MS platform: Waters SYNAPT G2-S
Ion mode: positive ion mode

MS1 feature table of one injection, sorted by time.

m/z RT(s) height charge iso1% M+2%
152.070 253 7.0e2 - - -
121.039 253 6.9e2 - - -
759.603 253 6.7e2 1 76 -
343.161 253 6.4e2 - - -
129.102 253 6.0e2 - - -
166.097 253 5.9e2 - - -
760.223 253 5.7e2 - - -
187.123 253 5.7e2 - - -
154.050 253 5.6e2 - - -
200.092 253 5.6e2 - - -
197.128 253 5.6e2 - - -
331.062 253 5.3e2 - - -
267.133 253 4.7e2 - - -
289.138 253 4.6e2 - - -
505.058 253 4.5e2 - - -
450.138 253 4.5e2 - - -
822.123 253 4.4e2 - - -
122.060 253 4.2e2 - - -
255.133 253 4.1e2 - - -
823.110 253 4.0e2 - - -
196.096 253 3.9e2 - - -
656.086 253 3.9e2 - - -
148.004 253 3.8e2 - - -
334.113 253 3.7e2 - - -
160.111 253 3.7e2 - - -
273.018 253 3.7e2 - - -
815.099 254 1.4e3 - - -
626.579 254 1.3e3 - - -
610.181 254 1.3e3 1 59 56
164.070 254 1.2e3 - - -
227.140 254 8.4e2 - - -
215.117 254 7.8e2 - - -
243.112 254 7.5e2 - - -
241.070 254 7.4e2 - - -
523.045 254 6.8e2 - - -
229.154 254 6.3e2 - - -
178.086 254 6.2e2 - - -
287.159 254 5.5e2 - - -
824.591 254 5.4e2 - - -
223.060 254 4.9e2 - - -
273.143 254 4.6e2 - - -
617.230 254 4.4e2 - - -
170.081 254 4.4e2 - - -
536.164 254 4.2e2 1 56 -
222.097 254 3.9e2 - - -
157.061 255 1.1e3 - - -
398.031 255 7.3e2 - - -
171.113 255 5.8e2 - - -
316.102 256 4.3e2 - - -
111.055 257 8.5e2 - - -
180.138 257 7.1e2 - - -
507.112 257 4.0e2 - - -
325.052 258 1.4e3 - - -
134.096 258 9.7e2 - - -
109.101 258 5.7e2 - - -
149.021 258 4.7e2 - - -
183.112 260 1.1e3 - - -
100.075 261 1.9e3 - - -
179.004 261 1.8e3 - - -
128.107 261 1.5e3 - - -
225.123 261 5.4e2 - - -
388.391 261 4.0e2 - - -
181.096 262 3.9e2 - - -
280.164 263 3.9e2 - - -
274.117 264 1.4e3 - - -
110.060 264 4.7e2 - - -
120.044 264 4.2e2 - - -
211.107 265 1.6e3 - - -
486.500 265 1.3e3 - - -
168.149 265 1.2e3 - - -
218.137 265 9.5e2 - - -
341.020 265 4.0e2 - - -
391.206 266 7.4e2 - - -
166.097 266 4.9e2 - - -
686.198 267 8.7e2 - - -
183.113 268 5.8e2 - - -
487.504 268 5.7e2 - - -
615.399 268 3.9e2 - - -
309.141 268 3.7e2 - - -
467.162 268 3.7e2 - - -
141.065 269 1.8e3 1 10 -
832.234 269 1.0e3 1 63 56
760.216 269 9.2e2 - - -
148.096 269 6.2e2 - - -
341.026 269 4.8e2 - - -
759.219 270 1.2e3 - - -
239.138 271 1.2e3 1 22 -
428.187 271 8.1e2 1 30 -
100.075 271 5.1e2 - - -
227.139 271 4.0e2 - - -
550.625 272 6.6e2 - - -
260.148 272 6.3e2 - - -
208.169 272 3.9e2 - - -
483.137 272 3.8e2 - - -
186.112 273 1.6e3 - - -
758.218 273 1.5e3 - - -
515.535 273 8.6e2 - - -
124.086 273 6.7e2 - - -
388.393 273 5.1e2 1 36 -
268.299 275 1.1e3 - - -
685.205 275 8.5e2 - - -
332.132 275 7.1e2 - - -
143.030 275 6.6e2 - - -
834.237 275 4.9e2 - - -
319.200 275 4.4e2 - - -
761.215 275 4.3e2 1 45 32
125.025 275 3.7e2 - - -
174.112 276 1.3e3 - - -
305.302 276 1.2e3 - - -
133.076 276 7.7e2 - - -
136.039 276 5.3e2 - - -
116.047 277 1.5e3 - - -
284.330 277 9.3e2 1 26 -
241.154 277 7.5e2 - - -
262.164 277 5.1e2 - - -
236.023 277 4.8e2 - - -
262.037 277 4.2e2 - - -
182.080 277 4.2e2 - - -
220.045 277 3.7e2 - - -
240.268 278 1.3e3 - - -
225.123 278 1.2e3 - - -
116.106 278 8.0e2 - - -
216.032 278 3.7e2 - - -
182.057 279 1.5e3 - - -
444.160 279 1.1e3 1 23 -
779.141 279 7.6e2 1 78 52
126.037 279 4.3e2 - - -
133.032 279 3.9e2 - - -
113.029 279 3.7e2 - - -
779.149 280 9.1e2 1 65 44
198.052 280 8.7e2 - - -
288.015 280 7.4e2 - - -
482.116 280 7.1e2 - - -
216.977 280 5.4e2 - - -
378.926 280 5.1e2 - - -
316.919 281 1.2e3 - - -
766.732 281 1.1e3 - - -
715.852 281 1.1e3 - - -
178.873 281 1.1e3 - - -
568.780 281 8.9e2 - - -
470.804 281 8.7e2 - - -
372.828 281 8.6e2 - - -
218.943 281 8.0e2 - - -
808.800 281 6.8e2 - - -
617.876 281 6.1e2 - - -
784.814 281 5.5e2 - - -
421.921 281 5.3e2 - - -
791.783 281 4.1e2 - - -
666.756 282 1.5e3 - - -
610.848 282 1.5e3 - - -
602.777 282 9.1e2 - - -
806.802 282 6.9e2 - - -
612.843 282 6.1e2 - - -
308.848 282 5.3e2 - - -
798.723 282 5.2e2 - - -
686.837 282 5.0e2 - - -
694.816 282 3.8e2 - - -
512.871 283 1.4e3 1 22 34
668.752 283 6.7e2 - - -
695.810 283 5.8e2 - - -
708.829 283 5.3e2 - - -
504.801 283 5.2e2 - - -
717.850 283 5.0e2 - - -
572.878 283 4.6e2 - - -
768.828 283 4.3e2 - - -
768.731 283 4.0e2 - - -
662.789 283 3.8e2 - - -
506.799 283 3.7e2 - - -
789.792 284 8.9e2 - - -
668.758 284 8.2e2 - - -
800.723 284 5.5e2 - - -
514.830 284 5.3e2 - - -
604.777 284 4.2e2 - - -
594.845 284 4.0e2 - - -
764.734 285 1.1e3 - - -
612.809 285 5.6e2 - - -
140.936 287 6.9e2 - - -
238.913 289 1.8e3 - - -
346.878 289 8.1e2 - - -
692.818 289 6.0e2 - - -
595.834 290 5.1e2 - - -
296.030 291 4.9e2 - - -
497.861 292 1.1e3 - - -
414.896 292 1.0e3 - - -
301.907 292 9.4e2 - - -
695.815 292 8.0e2 - - -
266.996 292 8.0e2 - - -
394.903 292 7.2e2 - - -
399.884 292 6.5e2 - - -
474.903 292 5.4e2 - - -
588.859 292 5.0e2 - - -
570.780 292 4.9e2 - - -
768.842 292 4.4e2 - - -
574.877 292 4.3e2 - - -
770.831 292 4.1e2 - - -
791.793 292 3.8e2 - - -
294.929 293 1.2e3 - - -
178.873 293 1.1e3 - - -
225.122 293 5.4e2 - - -
318.919 293 3.8e2 - - -
